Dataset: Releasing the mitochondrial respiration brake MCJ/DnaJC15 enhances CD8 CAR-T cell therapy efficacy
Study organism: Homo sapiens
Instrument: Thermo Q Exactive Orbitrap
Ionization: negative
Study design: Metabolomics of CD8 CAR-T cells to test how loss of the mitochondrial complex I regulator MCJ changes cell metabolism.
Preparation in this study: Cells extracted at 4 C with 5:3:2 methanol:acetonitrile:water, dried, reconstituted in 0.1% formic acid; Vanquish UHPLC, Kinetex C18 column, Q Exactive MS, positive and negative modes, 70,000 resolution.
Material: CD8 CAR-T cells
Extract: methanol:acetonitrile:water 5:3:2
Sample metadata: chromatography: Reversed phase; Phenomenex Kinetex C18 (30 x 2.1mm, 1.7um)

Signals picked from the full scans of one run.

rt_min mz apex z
0.24 460.896 2.0e4 -
0.24 447.037 2.0e4 -
0.25 98.948 2.4e6 -
0.25 305.079 1.3e6 1
0.25 100.945 8.2e5 -
0.25 164.956 6.7e5 -
0.25 254.926 4.0e5 -
0.25 179.055 3.9e5 1
0.25 87.007 2.5e5 -
0.25 117.018 2.0e5 -
0.25 415.009 1.6e5 -
0.25 252.947 1.4e5 -
0.25 180.972 1.3e5 -
0.25 186.938 1.1e5 -
0.25 75.007 1.1e5 -
0.25 262.976 1.1e5 -
0.25 238.089 1.0e5 -
0.25 119.034 1.0e5 -
0.25 322.914 1.0e5 -
0.25 320.935 9.7e4 -
0.25 306.919 9.6e4 -
0.25 118.050 9.6e4 -
0.25 143.034 7.6e4 -
0.25 380.873 7.2e4 -
0.25 184.959 7.2e4 -
0.25 225.061 6.3e4 -
0.25 417.006 6.3e4 -
0.25 232.944 5.8e4 -
0.25 254.944 5.5e4 -
0.25 336.929 5.4e4 -
0.25 555.131 4.9e4 -
0.25 441.054 4.8e4 -
0.25 85.028 4.5e4 -
0.25 330.963 4.5e4 -
0.25 590.882 4.3e4 -
0.25 436.990 4.3e4 -
0.25 332.016 4.1e4 -
0.25 246.960 4.0e4 -
0.25 74.023 3.9e4 -
0.25 425.038 3.9e4 -
0.25 284.087 3.7e4 -
0.25 392.909 3.5e4 -
0.25 260.892 3.5e4 -
0.25 386.838 3.5e4 -
0.25 394.888 3.3e4 -
0.25 359.030 3.3e4 -
0.25 131.034 3.3e4 -
0.25 284.916 3.2e4 -
0.25 513.028 3.2e4 -
0.25 552.907 3.1e4 -
0.25 504.978 2.9e4 -
0.25 447.019 2.9e4 -
0.25 496.947 2.7e4 -
0.25 260.872 2.6e4 -
0.26 112.984 3.2e6 1
0.26 128.034 1.3e6 -
0.26 116.971 7.7e5 1
0.26 146.982 6.3e5 -
0.26 157.011 3.1e5 -
0.26 90.026 2.8e5 -
0.26 101.023 2.2e5 -
0.26 148.979 2.0e5 -
0.26 71.012 1.9e5 -
0.26 268.942 1.5e5 -
0.26 194.988 1.1e5 -
0.26 161.044 1.1e5 -
0.26 387.082 1.0e5 -
0.26 276.992 1.0e5 -
0.26 171.026 9.1e4 -
0.26 266.963 7.9e4 -
0.26 174.029 7.3e4 -
0.26 326.901 6.3e4 -
0.26 334.950 5.9e4 -
0.26 358.995 5.5e4 -
0.26 455.070 5.3e4 -
0.26 344.979 5.3e4 -
0.26 377.053 5.3e4 -
0.26 445.041 4.9e4 -
0.26 181.071 4.7e4 -
0.26 213.049 3.3e4 -
0.26 260.910 2.7e4 -
0.26 328.897 2.4e4 -
0.26 84.989 2.2e4 -
0.26 127.000 2.8e6 1
0.26 141.016 2.8e6 1
0.26 319.094 4.7e5 1
0.26 373.066 2.8e5 -
0.26 178.972 2.3e5 -
0.26 248.960 1.3e5 -
0.26 258.913 9.8e4 -
0.26 209.004 9.8e4 -
0.26 223.019 8.2e4 -
0.26 184.058 6.9e4 -
0.26 282.958 6.3e4 -
0.26 401.097 5.7e4 -
0.26 198.074 4.1e4 -
0.26 231.063 3.9e4 -
0.26 200.954 3.8e4 -
0.26 348.966 3.5e4 -
0.26 89.020 3.3e4 -
0.26 350.945 3.3e4 -
0.26 260.975 2.5e4 -
0.26 534.968 2.5e4 -
0.27 116.070 1.4e6 1
0.27 68.994 6.0e5 -
0.27 357.050 3.3e5 1
0.27 154.061 1.3e5 -
0.27 88.039 9.5e4 -
0.27 163.839 9.5e4 -
0.27 165.836 8.6e4 -
0.27 335.068 7.7e4 -
0.27 114.055 6.9e4 -
0.27 293.049 5.3e4 -
0.27 477.010 5.1e4 -
0.27 211.928 4.5e4 -
0.27 241.091 3.6e4 -
0.27 186.929 3.5e4 -
0.27 336.887 2.9e4 -
0.27 439.054 2.5e4 -
0.27 192.958 2.3e4 -
0.27 213.926 1.7e4 -
0.27 213.085 1.6e4 -
0.27 156.077 1.3e4 -
0.27 277.033 1.3e4 -
0.27 284.990 1.2e4 -
0.27 197.913 1.2e4 -
0.28 96.959 1.0e6 -
0.28 134.893 6.8e5 -
0.28 173.103 2.6e5 1
0.28 136.890 2.3e5 -
0.28 112.050 1.2e5 -
0.28 131.081 9.1e4 1
0.28 135.894 7.0e4 -
0.28 176.935 6.3e4 -
0.28 170.832 5.8e4 -
0.28 194.946 5.6e4 -
0.28 216.919 4.7e4 -
0.28 98.954 4.5e4 -
0.28 189.863 4.0e4 -
0.28 132.899 3.2e4 -
0.28 188.865 2.9e4 -
0.28 158.938 2.5e4 -
0.28 200.944 2.2e4 -
0.28 153.923 2.0e4 -
0.28 255.107 1.4e4 -
0.28 158.924 1.1e4 -
0.28 212.927 1.1e4 -
0.28 190.861 9.3e3 -
0.29 148.043 3.5e5 1
0.29 167.020 1.8e5 -
0.29 145.097 1.3e5 -
0.29 213.908 4.8e4 -
0.29 212.910 3.4e4 -
0.29 136.862 3.0e4 -
0.29 214.905 1.4e4 -
0.29 198.894 7.6e3 -
0.29 289.945 7.4e3 -
0.29 280.898 7.1e3 -
0.29 302.963 6.8e3 -
0.29 202.987 3.2e5 1
0.29 217.002 3.2e5 1
0.29 188.971 1.3e5 1
0.29 201.025 1.3e5 1
0.29 187.009 1.0e5 1
0.29 132.867 1.0e5 -
0.29 198.088 8.2e4 -
0.29 164.038 4.8e4 -
0.29 172.993 3.9e4 -
0.29 174.991 2.8e4 -
0.29 159.014 2.5e4 -
0.29 111.019 2.5e4 -
0.29 155.902 2.1e4 -
0.29 160.976 2.0e4 -
0.29 199.892 1.5e4 -
0.29 254.958 1.3e4 -
0.29 206.944 1.1e4 -
0.29 240.943 1.0e4 -
0.29 168.919 9.5e3 -
0.29 154.904 9.4e3 -
0.29 150.022 6.0e3 -
0.29 206.979 5.8e3 -
0.30 235.973 4.9e5 1
0.30 234.975 3.8e5 1
0.30 135.030 3.6e5 -
0.30 181.069 3.1e5 -
0.30 177.967 2.5e5 -
0.30 103.039 1.4e5 -
0.30 174.954 1.2e5 1
0.30 221.957 8.8e4 -
0.30 163.951 5.3e4 -
0.30 220.960 4.9e4 -
0.30 121.028 3.6e4 -
0.30 240.969 2.6e4 -
0.30 207.942 2.5e4 -
0.30 90.932 2.5e4 -
0.30 137.034 2.5e4 -
0.30 160.938 2.2e4 -
0.30 238.968 2.2e4 -
0.30 119.049 2.2e4 -
0.30 176.969 2.1e4 -
0.30 222.955 2.0e4 -
0.30 191.983 2.0e4 -
0.30 89.924 1.9e4 -
0.30 91.930 1.5e4 -
0.30 90.922 1.4e4 -
0.30 162.933 1.2e4 -
0.30 346.056 1.2e4 -
0.30 190.985 1.2e4 -
0.30 107.925 1.1e4 -
0.30 119.961 9.9e3 -
0.30 91.920 9.3e3 -
0.30 186.052 8.7e3 -
0.30 172.036 7.4e3 -
0.30 208.949 7.3e3 -
0.30 151.951 7.3e3 -
0.30 149.936 7.0e3 -
0.30 108.922 6.6e3 -
0.30 178.947 6.4e3 -
0.30 175.952 5.9e3 -
0.31 130.086 9.9e6 1
0.31 78.958 5.4e5 -
0.31 198.074 2.4e5 -
0.31 212.090 2.0e5 -
0.31 115.039 1.1e5 -
0.31 82.953 9.4e4 -
0.31 293.031 6.9e4 -
0.31 117.054 5.3e4 -
0.31 188.045 3.7e4 -
0.31 145.049 3.3e4 -
0.31 243.062 3.3e4 -
0.31 99.044 1.9e4 -
0.31 106.927 1.6e4 -
0.31 178.965 6.5e3 -
0.31 148.938 5.7e3 -
0.31 118.925 5.7e3 -
0.33 166.050 2.7e5 1
0.33 138.055 6.7e4 -
0.33 159.065 3.2e4 -
0.33 173.081 3.0e4 -
0.33 83.049 1.3e4 -
0.33 136.039 9.9e3 -
0.33 127.039 7.2e3 -
0.33 217.108 6.6e3 -
0.34 327.015 9.2e3 -
0.34 224.953 7.2e3 -
0.34 171.065 5.9e3 -
0.34 89.023 1.2e6 -
0.34 103.039 1.1e5 -
0.34 187.097 3.8e4 -
0.34 143.070 1.3e4 -
0.34 190.036 5.9e3 -
0.34 82.028 5.9e3 -
0.34 239.059 5.8e3 -
0.35 115.919 2.5e5 -
0.35 121.028 2.4e5 1
0.35 101.059 2.8e4 -
0.35 99.924 1.5e4 -
0.35 158.081 1.0e4 -
0.35 118.925 9.1e3 -
0.35 131.070 8.5e3 -
0.35 118.898 5.7e3 -
0.36 164.070 6.1e6 1
0.36 147.044 4.7e5 -
0.36 116.927 3.3e5 -
0.36 135.893 1.7e5 1
0.36 232.059 1.2e5 -
0.36 194.905 4.7e4 -
0.36 117.927 3.9e4 1
0.36 72.008 2.6e4 -
0.36 165.067 2.3e4 -
0.37 134.893 1.4e6 -
0.37 96.968 8.4e5 -
0.37 136.890 5.0e5 -
0.37 129.054 3.5e5 1
0.37 132.899 6.4e4 -
0.37 68.013 1.7e4 -
0.37 114.933 1.5e4 -
0.37 138.889 1.4e4 -
0.37 164.997 8.9e3 -
0.37 207.008 8.8e3 -
0.37 125.034 8.0e3 -
0.37 191.019 7.7e3 -
0.37 336.887 6.2e3 -
0.38 261.088 7.6e4 -
0.38 249.088 4.7e4 -
0.38 263.097 3.3e4 -
0.38 196.894 2.3e4 -
0.38 83.024 1.5e4 -
0.38 99.924 1.4e4 -
0.38 233.086 9.6e3 -
0.38 159.102 6.4e3 -
0.39 307.112 1.0e6 1
0.39 229.134 2.6e5 1
0.39 82.953 5.0e4 -
0.39 273.125 4.9e4 -
0.39 866.354 3.5e4 2
0.39 373.084 3.4e4 1
0.39 157.086 3.4e4 1
0.39 323.107 1.3e4 -
0.39 216.853 1.2e4 -
0.39 221.024 1.2e4 -
0.39 164.034 8.8e3 -
0.39 150.888 5.9e3 -
0.40 192.066 2.3e5 -
0.40 74.023 6.3e4 -
0.40 137.023 2.1e4 -
0.40 150.055 5.5e3 -
0.41 203.082 1.2e6 -
0.41 75.007 6.7e4 -
0.41 172.990 2.5e4 -
0.41 179.013 1.6e4 -
0.41 194.045 1.1e4 -
0.41 159.092 1.0e4 -
0.41 136.897 9.6e3 1
0.41 174.860 5.8e3 -
0.42 84.989 8.5e3 -
0.42 89.020 7.6e3 -
0.42 178.858 6.7e3 -
0.42 177.859 6.4e3 -
0.42 125.899 5.2e3 -
0.43 96.968 5.2e5 -
0.43 277.083 5.7e4 -
0.43 115.075 2.1e4 1
0.43 162.892 1.1e4 -
0.43 159.893 7.7e3 -
0.43 190.050 7.3e3 -
0.43 195.905 6.1e3 -
0.44 160.892 9.5e3 -
0.44 169.086 5.7e3 -
0.45 289.102 1.2e6 1
0.45 307.112 2.9e5 1
0.45 333.091 1.6e5 -
0.45 667.191 9.8e4 -
0.45 355.073 9.8e4 -
0.45 229.134 5.8e4 -
0.45 351.102 3.8e4 -
0.45 157.076 2.0e4 -
0.45 449.032 1.6e4 -
0.45 156.068 1.1e4 -
0.45 131.016 7.4e3 -
0.45 156.894 5.7e3 -
0.46 117.054 7.1e3 -
0.47 245.093 9.4e6 1
0.47 134.893 1.2e6 -
0.47 345.018 6.6e5 1
0.47 203.082 3.4e5 1
0.47 135.894 1.4e5 1
0.47 82.953 5.1e4 -
0.47 116.049 2.8e4 -
0.47 180.859 1.0e4 -
0.48 130.943 4.9e4 -
0.48 267.075 2.5e4 -
0.48 74.023 2.1e4 -
0.48 116.034 1.1e4 -
0.48 72.008 7.1e3 -
0.48 229.144 6.4e3 -
0.48 170.027 5.5e3 -
0.49 154.989 5.1e4 -
0.49 171.102 5.0e4 1
0.50 333.091 5.0e5 1
0.50 121.028 1.5e5 -
0.50 255.114 1.4e5 -
0.50 123.901 5.8e4 -
0.50 87.007 5.1e4 -
0.50 685.201 3.5e4 1
0.50 243.160 1.5e4 -
0.50 351.102 1.2e4 -
0.51 168.988 2.6e6 -
0.51 212.979 8.7e5 -
0.51 307.112 6.8e5 -
0.51 289.102 1.3e5 -
0.51 71.012 3.6e4 -
0.51 129.091 2.7e4 -
0.51 108.044 2.2e4 -
0.51 176.071 1.2e4 -
0.51 136.039 1.1e4 -
0.51 159.102 8.6e3 -
0.51 141.091 7.0e3 -
0.51 245.139 6.5e3 -
0.51 192.048 4.2e5 -
0.51 75.007 7.3e4 -
0.51 100.932 5.6e4 -
0.51 135.044 3.8e4 -
0.51 211.095 1.8e4 -
0.51 277.018 1.5e4 -
0.51 173.117 7.1e3 -
0.51 158.060 7.0e3 -
0.51 211.133 6.2e3 -
0.51 227.128 5.7e3 -
0.52 143.106 8.5e6 1
0.52 225.110 1.9e4 -
0.52 185.117 1.4e4 -
0.52 199.133 1.1e4 -
0.52 146.024 1.1e4 -
0.52 225.149 7.6e3 -
0.52 84.989 7.0e3 -
0.53 144.044 9.4e4 -
0.53 243.033 2.0e4 -
0.53 99.924 1.9e4 -
0.53 623.724 1.5e4 2
